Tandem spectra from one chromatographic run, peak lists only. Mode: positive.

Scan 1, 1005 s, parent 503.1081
# Strong, above 40% of base peak
149.0446, 281.0515, 415.0370
# Medium, 10-40%
73.0469, 221.0841, 281.0811, 299.0623, 341.0180, 344.9740, 503.1091
# Weak, below 10%
147.0655, 149.0695, 326.9657, 359.0281, 415.0750

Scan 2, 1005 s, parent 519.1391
# Strong, above 40% of base peak
149.0450, 281.0513
# Medium, 10-40%
73.0469, 221.0848, 281.0830, 299.0617, 341.0186, 344.9760, 415.0370
# Weak, below 10%
149.0689, 223.0631, 283.0295, 326.9670, 503.1079

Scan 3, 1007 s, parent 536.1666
# Strong, above 40% of base peak
281.0515
# Medium, 10-40%
149.0448, 221.0847, 299.0618, 341.0179, 415.0367, 503.1080, 519.1387, 536.1659
# Weak, below 10%
73.0469, 223.0644, 281.0758, 504.1076

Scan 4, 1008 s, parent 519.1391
# Strong, above 40% of base peak
149.0450, 281.0511
# Medium, 10-40%
73.0468, 221.0838, 299.0611, 341.0181, 415.0381, 503.1082
# Weak, below 10%
149.0667, 223.0630, 281.0815, 281.0976, 283.0306, 344.9784, 359.0282, 519.1342

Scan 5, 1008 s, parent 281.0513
# Strong, above 40% of base peak
281.0511
# Medium, 10-40%
73.0468, 265.0206, 266.9999
# Weak, below 10%
91.0581, 107.0849, 149.0449, 221.0825, 223.0633, 225.0407, 228.9977, 265.0439, 265.0622, 266.0167

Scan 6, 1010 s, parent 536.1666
# Strong, above 40% of base peak
281.0511
# Medium, 10-40%
149.0449, 299.0615, 341.0181, 415.0368, 503.1078, 519.1396, 536.1663
# Weak, below 10%
73.0468, 221.0841, 223.0636

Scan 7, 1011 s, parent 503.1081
# Strong, above 40% of base peak
149.0451, 281.0513
# Medium, 10-40%
73.0471, 221.0830, 299.0628, 415.0371
# Weak, below 10%
149.0596, 149.0688, 265.0213, 281.0830, 281.0982, 283.0304, 341.0185, 344.9754, 359.0256, 415.0573, 503.1091

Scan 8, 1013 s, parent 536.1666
# Strong, above 40% of base peak
281.0515
# Medium, 10-40%
73.0469, 149.0447, 299.0623, 341.0180, 415.0369, 503.1087, 536.1670
# Weak, below 10%
221.0844, 223.0644, 281.0825, 281.0956, 326.9656, 415.0562, 519.1414

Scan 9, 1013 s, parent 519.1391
# Strong, above 40% of base peak
281.0516
# Medium, 10-40%
73.0473, 149.0449, 221.0847, 281.0728, 299.0623, 341.0182, 415.0366, 503.1089
# Weak, below 10%
223.0643, 281.0845, 344.9769, 359.0316, 415.0559, 415.0734, 503.1310, 519.1391

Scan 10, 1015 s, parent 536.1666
# Strong, above 40% of base peak
281.0511
# Medium, 10-40%
73.0473, 149.0451, 221.0846, 281.0677, 299.0622, 341.0190, 415.0371, 503.1081, 519.1387, 536.1666
# Weak, below 10%
147.0652, 223.0652, 281.0846, 283.0307, 297.0813, 326.9678, 415.0712

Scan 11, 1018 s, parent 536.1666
# Strong, above 40% of base peak
281.0520, 415.0372, 503.1069
# Medium, 10-40%
73.0465, 149.0448, 281.0693, 299.0632, 519.1386, 536.1642
# Weak, below 10%
91.0563, 221.0855, 281.0858, 297.0829, 326.9690, 341.0177, 415.0580, 415.0774, 504.1074

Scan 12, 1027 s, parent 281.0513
# Strong, above 40% of base peak
265.0195, 281.0518
# Medium, 10-40%
73.0476, 109.0989, 266.9992
# Weak, below 10%
81.0330, 109.1053, 137.1325, 180.8520, 205.1943, 209.0109, 227.0222, 243.2087, 259.2062, 261.2176, 265.0405

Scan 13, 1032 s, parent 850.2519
# Strong, above 40% of base peak
355.0708, 371.1018, 445.1221, 595.4734
# Medium, 10-40%
223.0642, 297.0839, 371.1210, 429.0897, 445.1482, 850.2477
# Weak, below 10%
149.0426, 221.0838, 281.0544, 335.2596, 503.1102, 519.1377, 593.4549, 595.5165

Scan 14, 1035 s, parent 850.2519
# Strong, above 40% of base peak
355.0693, 371.1013, 595.4722
# Medium, 10-40%
149.0455, 223.0618, 261.2209, 281.0506, 297.0825, 371.1219, 429.0888, 445.1182, 595.5041, 850.2484
# Weak, below 10%
371.1356, 503.1042, 519.1409, 577.1257, 593.2729

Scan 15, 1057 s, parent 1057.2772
# Strong, above 40% of base peak
371.1013, 445.1200, 595.4736, 871.5748, 890.7260, 1057.2783
# Medium, 10-40%
261.2217, 355.0703, 356.0715, 372.1030, 429.0889, 446.1202, 873.6957
# Weak, below 10%
297.0848, 445.1389, 520.1371, 595.5393, 873.7316

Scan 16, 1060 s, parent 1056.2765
# Strong, above 40% of base peak
371.1028, 445.1208, 595.4734, 871.5750, 890.7276, 1056.2804
# Medium, 10-40%
281.0529, 355.0712, 371.1221, 429.0894, 519.1381, 873.7026
# Weak, below 10%
297.0838, 371.1401, 445.1444, 503.1030, 519.1534, 871.6263

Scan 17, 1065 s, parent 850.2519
# Strong, above 40% of base peak
355.0704, 371.1016, 445.1197
# Medium, 10-40%
223.0635, 281.0522, 429.0898, 503.1071, 850.2501
# Weak, below 10%
149.0448, 297.0831, 341.0176, 355.1048, 371.1355, 519.1385, 577.1287, 593.2771, 815.2136

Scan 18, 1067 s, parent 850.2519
# Strong, above 40% of base peak
355.0704, 371.1013, 445.1207
# Medium, 10-40%
223.0638, 281.0509, 297.0827, 429.0896, 503.1085, 850.2525
# Weak, below 10%
73.0471, 355.1060, 371.1377, 445.1619, 519.1373, 663.4561, 813.5655, 815.2150

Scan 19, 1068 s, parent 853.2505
# Strong, above 40% of base peak
355.0694, 356.0718, 357.0686, 371.1014, 372.1013, 373.0997, 374.1002, 447.1183, 593.2774, 853.2484
# Medium, 10-40%
282.0534, 358.0669, 429.0909, 430.0909, 445.1209, 446.1203, 448.1191, 818.2104

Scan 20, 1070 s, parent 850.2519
# Strong, above 40% of base peak
355.0699, 371.1019, 445.1208
# Medium, 10-40%
223.0636, 281.0507, 297.0829, 429.0903, 850.2527
# Weak, below 10%
221.0835, 341.0177, 355.0860, 355.1073, 445.1608, 503.1093, 519.1398, 577.1271, 710.6293, 815.2148

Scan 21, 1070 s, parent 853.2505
# Strong, above 40% of base peak
355.0696, 356.0718, 357.0679, 371.1037, 372.1018, 373.1003, 374.1002, 447.1183, 448.1208, 593.2784
# Medium, 10-40%
225.0628, 281.0502, 358.0704, 372.1204, 445.1206, 446.1211, 818.2142, 853.2501

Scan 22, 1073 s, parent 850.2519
# Strong, above 40% of base peak
355.0712, 371.1021, 445.1214
# Medium, 10-40%
223.0634, 281.0514, 297.0834, 371.1269, 429.0883, 503.1065, 519.1409, 663.4538, 686.1831, 813.5672, 814.5696, 850.2535
# Weak, below 10%
577.1248, 687.1832, 710.6321

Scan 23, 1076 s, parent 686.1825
# Strong, above 40% of base peak
355.0694, 371.1010, 595.4736
# Medium, 10-40%
223.0643, 281.0524, 371.1390
# Weak, below 10%
73.0468, 297.0817, 355.1028, 355.1169, 429.0917, 595.5220, 686.1780

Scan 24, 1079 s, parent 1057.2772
# Strong, above 40% of base peak
595.4730, 871.5779, 890.7261, 1057.2777
# Medium, 10-40%
355.0702, 356.0753, 371.1013, 372.1034, 429.0916, 445.1198, 446.1176, 873.7011, 890.7860
# Weak, below 10%
371.1229, 445.1393, 593.2768, 596.4766, 597.4868

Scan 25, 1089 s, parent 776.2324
# Strong, above 40% of base peak
355.0687, 371.1004, 445.1191
# Medium, 10-40%
73.0473, 223.0626, 281.0501, 297.0835, 371.1279, 371.1386, 429.0905, 503.1057, 519.1400, 593.2843
# Weak, below 10%
149.0464, 223.0755, 281.0673, 341.0165, 415.0378

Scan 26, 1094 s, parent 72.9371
# Strong, above 40% of base peak
72.9375

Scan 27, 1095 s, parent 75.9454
# Strong, above 40% of base peak
56.7067, 71.5337

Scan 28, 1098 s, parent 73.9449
# Strong, above 40% of base peak
51.6528, 54.5048, 60.0363, 64.0977, 65.1290, 68.2821
# Medium, 10-40%
54.5108, 64.1102

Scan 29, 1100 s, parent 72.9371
# Strong, above 40% of base peak
69.6375, 72.9371

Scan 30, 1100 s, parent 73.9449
# Strong, above 40% of base peak
58.1221, 68.4222, 69.9134
# Medium, 10-40%
58.1304, 59.1814, 60.6217, 68.9962

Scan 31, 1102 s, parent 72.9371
# Strong, above 40% of base peak
72.9371
# Medium, 10-40%
59.6702

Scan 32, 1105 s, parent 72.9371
# Strong, above 40% of base peak
72.9378
# Medium, 10-40%
55.9341, 60.9873, 61.9490

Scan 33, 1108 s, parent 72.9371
# Strong, above 40% of base peak
72.9375
# Medium, 10-40%
65.6990, 70.9427

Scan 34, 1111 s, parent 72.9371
# Strong, above 40% of base peak
72.9371
# Medium, 10-40%
55.9357

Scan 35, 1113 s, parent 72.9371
# Strong, above 40% of base peak
72.9376
# Medium, 10-40%
62.9376

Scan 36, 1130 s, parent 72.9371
# Strong, above 40% of base peak
71.0853, 72.9365

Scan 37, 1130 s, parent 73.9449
# Strong, above 40% of base peak
52.8390, 52.8435
# Medium, 10-40%
52.3723, 55.9356, 55.9413, 56.7010, 66.8846

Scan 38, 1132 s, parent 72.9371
# Strong, above 40% of base peak
52.9479, 56.8240, 72.9367

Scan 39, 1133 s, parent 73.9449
# Strong, above 40% of base peak
55.1290, 56.8015, 60.3249, 62.1049, 68.0038, 68.1904, 70.7502, 73.9445
# Medium, 10-40%
50.9574, 61.8837, 63.3063, 63.3122, 71.9309

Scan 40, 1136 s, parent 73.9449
# Strong, above 40% of base peak
60.1008, 60.1070
# Medium, 10-40%
50.0482

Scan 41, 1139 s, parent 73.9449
# Strong, above 40% of base peak
52.0355, 58.9667, 60.1023

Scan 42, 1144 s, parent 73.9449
# Strong, above 40% of base peak
50.8731, 54.0970, 54.1036, 57.5539

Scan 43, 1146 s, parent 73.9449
# Strong, above 40% of base peak
50.5018, 57.2280, 58.4930
# Medium, 10-40%
50.5062, 55.4052, 57.2341, 57.4945, 58.4994

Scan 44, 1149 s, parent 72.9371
# Strong, above 40% of base peak
72.9376
# Medium, 10-40%
62.7501, 70.9429

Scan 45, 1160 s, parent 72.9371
# Strong, above 40% of base peak
72.9366
# Medium, 10-40%
55.0143, 56.9365, 71.0825, 71.2667

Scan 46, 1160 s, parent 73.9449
# Strong, above 40% of base peak
53.6912, 70.1012

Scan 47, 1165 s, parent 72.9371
# Strong, above 40% of base peak
66.8285, 71.0186, 72.9365

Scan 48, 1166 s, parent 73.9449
# Strong, above 40% of base peak
57.8444, 57.8500

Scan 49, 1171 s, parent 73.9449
# Strong, above 40% of base peak
50.4769, 59.8760, 67.5936, 67.6021, 67.9899
# Medium, 10-40%
54.4499, 57.8642, 58.4069, 67.6099

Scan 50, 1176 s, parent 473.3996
# Strong, above 40% of base peak
65.9303, 65.9351, 93.9431, 111.1134, 127.0146, 138.1254, 195.0450, 195.0604, 207.1009, 229.8430, 237.1152, 342.2595, 353.3078, 431.3946, 456.9379, 473.3940

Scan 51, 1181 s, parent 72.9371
# Strong, above 40% of base peak
72.9377

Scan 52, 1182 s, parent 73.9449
# Strong, above 40% of base peak
50.7233, 52.5535, 52.5616, 58.0166
# Medium, 10-40%
50.2097, 50.7316

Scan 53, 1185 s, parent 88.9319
# Strong, above 40% of base peak
78.9971
# Medium, 10-40%
51.9747, 79.0197, 79.0324
# Weak, below 10%
51.9785, 61.9487, 61.9569, 73.9361, 73.9431, 79.0257, 79.0395, 79.0461, 81.9125

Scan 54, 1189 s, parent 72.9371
# Strong, above 40% of base peak
71.9507

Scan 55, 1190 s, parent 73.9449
# Strong, above 40% of base peak
63.3046, 64.0144, 68.7968
# Medium, 10-40%
52.9149, 64.0304, 68.8095, 70.5063
# Weak, below 10%
56.0608, 62.5474

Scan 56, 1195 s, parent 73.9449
# Strong, above 40% of base peak
52.4305, 52.7873, 53.0530, 62.6890
# Medium, 10-40%
53.0591, 53.4991, 65.5429, 68.0013, 69.9374

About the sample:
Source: Bacillus subtilis
Acquired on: 6545 Q-TOF LC/MS
Preparation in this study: Culture extracts analysed by LC-MS/MS on an Agilent 6545 Q-TOF.
Strain: NCIB 3610
Study: Bacillus subtilis 3610 TTC induction preliminary results v1
Tags: Bacillus, Tetrazolium salt, Antagonism, Antimicrobial induction
